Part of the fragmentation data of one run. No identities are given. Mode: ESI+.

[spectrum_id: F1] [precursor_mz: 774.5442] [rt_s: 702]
mz, Int. %
120.9374, 17
163.9849, 32
463.2205, 10
633.5229, 20
634.5235, 12
731.5031, 46
732.5085, 20
771.6072, 22
772.5739, 100
774.5503, 55

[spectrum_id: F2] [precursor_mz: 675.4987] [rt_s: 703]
mz, Int. %
293.1233, 100
294.1263, 14
358.2978, 4
422.3015, 7
423.3044, 2
614.5514, 7
615.5616, 2
673.5524, 4
675.4968, 74

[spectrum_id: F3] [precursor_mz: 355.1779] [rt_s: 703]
mz, Int. %
123.0140, 5
161.0718, 5
201.0072, 5
279.1401, 5
282.2998, 14
300.3126, 100
301.3176, 29
317.1689, 4
353.1585, 11
355.1742, 37

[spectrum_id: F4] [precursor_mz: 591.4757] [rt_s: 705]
mz, Int. %
95.0173, 4
307.1888, 18
335.2452, 6
423.1942, 4
588.5496, 14
589.3557, 4
589.4161, 8
589.4755, 4
589.5575, 4
591.4751, 100

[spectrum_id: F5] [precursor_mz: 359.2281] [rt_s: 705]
mz, Int. %
158.9401, 4
277.1705, 4
300.3122, 18
301.3174, 4
302.3173, 5
315.1796, 5
339.1782, 4
357.1945, 25
359.2289, 100

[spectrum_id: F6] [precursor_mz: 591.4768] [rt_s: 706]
mz, Int. %
95.0167, 5
149.0698, 6
173.1093, 4
307.1907, 27
308.1941, 9
320.2290, 6
335.2444, 7
588.5504, 12
589.4088, 7
591.4749, 100

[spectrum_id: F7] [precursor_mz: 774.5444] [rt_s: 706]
mz, Int. %
163.9857, 21
463.2135, 10
633.5256, 16
634.5251, 13
731.5053, 39
732.5059, 25
771.5906, 24
772.5690, 100
772.6363, 23
774.5441, 34

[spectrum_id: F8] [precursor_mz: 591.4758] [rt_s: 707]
mz, Int. %
95.0172, 8
149.0699, 8
161.0739, 3
285.2109, 2
307.1909, 23
308.1939, 7
335.2443, 5
588.5479, 5
589.5638, 3
591.4744, 100

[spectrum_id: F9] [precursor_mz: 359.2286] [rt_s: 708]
mz, Int. %
90.9428, 6
185.0938, 4
339.1826, 5
357.1966, 21
359.2288, 100

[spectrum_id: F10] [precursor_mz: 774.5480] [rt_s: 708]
mz, Int. %
120.9391, 9
163.9844, 33
307.2879, 9
463.2201, 12
633.5249, 16
731.5031, 49
732.5079, 26
771.5974, 22
772.5723, 100
774.5437, 36

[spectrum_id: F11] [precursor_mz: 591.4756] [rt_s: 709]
mz, Int. %
95.0176, 8
95.0521, 2
149.0702, 4
307.1911, 19
308.1952, 5
335.2479, 13
336.2469, 2
588.5508, 10
589.3885, 3
591.4751, 100

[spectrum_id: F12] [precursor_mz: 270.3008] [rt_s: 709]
mz, Int. %
69.0321, 3
97.0697, 4
170.1693, 3
184.1842, 3
186.2000, 32
226.2337, 17
227.2376, 4
230.1186, 3
268.2448, 6
270.3011, 100

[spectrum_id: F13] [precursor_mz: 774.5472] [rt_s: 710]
mz, Int. %
120.9373, 12
163.9843, 33
463.2167, 13
633.5243, 20
634.5237, 12
731.5035, 45
732.5045, 28
771.6123, 22
772.5744, 100
774.5466, 47

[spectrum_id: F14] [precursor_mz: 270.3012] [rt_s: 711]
mz, Int. %
97.0699, 3
102.0966, 3
111.0884, 2
186.1995, 28
187.2038, 6
226.2329, 17
227.2481, 3
254.2308, 2
268.2516, 3
270.3009, 100

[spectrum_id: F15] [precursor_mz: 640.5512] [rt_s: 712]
mz, Int. %
84.9950, 20
195.1504, 6
261.0992, 7
267.2574, 5
295.1759, 10
297.1918, 19
337.1507, 4
637.5362, 10
638.5362, 38
640.5514, 100

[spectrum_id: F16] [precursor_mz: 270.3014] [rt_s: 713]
mz, Int. %
83.0494, 4
114.0982, 3
123.0500, 2
184.1856, 3
186.2006, 27
187.2041, 5
226.2360, 25
230.1216, 4
268.2500, 4
270.3010, 100

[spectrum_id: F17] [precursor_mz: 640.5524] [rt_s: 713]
mz, Int. %
84.9948, 14
177.1394, 6
261.0933, 5
295.1749, 7
297.1938, 23
298.1967, 6
437.1861, 4
637.5329, 6
638.5354, 34
640.5520, 100

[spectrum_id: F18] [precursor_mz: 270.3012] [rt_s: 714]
mz, Int. %
69.0362, 2
102.0956, 5
184.1845, 2
186.2013, 31
187.2016, 2
203.0460, 2
226.2351, 16
254.2318, 4
268.2471, 2
270.3013, 100

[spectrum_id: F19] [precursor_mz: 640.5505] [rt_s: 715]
mz, Int. %
84.9948, 26
97.0693, 5
177.1408, 6
195.1551, 5
261.0955, 16
295.1745, 7
297.1933, 21
637.5356, 10
638.5375, 29
640.5503, 100

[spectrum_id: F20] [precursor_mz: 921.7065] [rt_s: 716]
mz, Int. %
580.2607, 3
621.2706, 4
622.2715, 3
625.2242, 7
639.2856, 6
640.2850, 9
645.2608, 4
918.5860, 10
919.5939, 4
921.7075, 100

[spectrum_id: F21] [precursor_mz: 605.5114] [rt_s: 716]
mz, Int. %
217.0993, 2
247.1161, 2
276.2530, 8
349.2614, 37
350.2643, 5
602.5615, 2
602.5985, 2
603.3646, 2
603.4122, 7
605.5116, 100

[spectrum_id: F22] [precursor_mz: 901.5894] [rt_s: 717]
mz, Int. %
531.2403, 11
563.2631, 18
591.2589, 100
592.2644, 37
622.2797, 28
623.2860, 68
624.2887, 24
869.5568, 16
870.5658, 11
901.5895, 70

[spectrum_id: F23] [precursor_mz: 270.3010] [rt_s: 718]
mz, Int. %
83.0493, 5
97.0674, 3
102.0962, 3
184.1794, 3
186.2004, 38
187.2052, 5
226.2347, 24
227.2396, 5
268.2513, 7
270.3011, 100

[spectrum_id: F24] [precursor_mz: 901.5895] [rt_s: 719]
mz, Int. %
563.2626, 31
564.2703, 10
591.2606, 100
592.2625, 43
622.2772, 18
623.2859, 80
624.2894, 25
869.5635, 15
870.5646, 8
901.5881, 84

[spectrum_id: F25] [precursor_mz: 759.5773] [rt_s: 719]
mz, Int. %
349.1873, 2
535.3207, 3
536.3301, 2
647.4492, 13
648.4535, 4
649.4505, 1
756.5638, 1
756.6105, 1
757.5807, 4
759.5768, 100

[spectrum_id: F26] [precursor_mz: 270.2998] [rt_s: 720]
mz, Int. %
102.0975, 7
142.1333, 2
148.0613, 2
184.1884, 2
186.1993, 41
187.2024, 4
226.2331, 23
227.2377, 2
254.2341, 7
270.3009, 100

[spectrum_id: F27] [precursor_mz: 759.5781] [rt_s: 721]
mz, Int. %
349.1876, 3
423.1904, 1
535.3233, 3
536.3177, 2
647.4520, 13
648.4556, 5
756.6235, 2
757.3903, 1
757.5902, 4
759.5781, 100

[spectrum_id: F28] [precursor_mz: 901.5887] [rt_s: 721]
mz, Int. %
531.2387, 12
563.2626, 27
591.2596, 100
592.2634, 41
622.2767, 25
623.2845, 90
624.2903, 32
869.5574, 19
870.5703, 14
901.5920, 92

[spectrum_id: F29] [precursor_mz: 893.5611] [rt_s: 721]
mz, Int. %
539.2387, 100
540.2439, 40
541.2330, 5
583.2288, 2
615.2593, 37
616.2596, 13
617.2610, 2
893.5642, 59

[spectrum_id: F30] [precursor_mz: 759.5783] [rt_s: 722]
mz, Int. %
349.1877, 5
350.1978, 2
517.3087, 2
535.3206, 3
647.4494, 8
648.4539, 3
649.4538, 2
756.6229, 2
757.5831, 12
759.5776, 100

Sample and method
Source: Sarcophyton glaucum
Instrument: maXis
Method: C18 reverse phase, ESI positive, maXis
Material: soft coral tissue, dried
Extract: dichloromethane-methanol (1:1)
Genotype: clade F
Latitude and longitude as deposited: 7.27 N, 134.53 E
Project: Sarcophyton coral samples from Palau
Keywords: coral
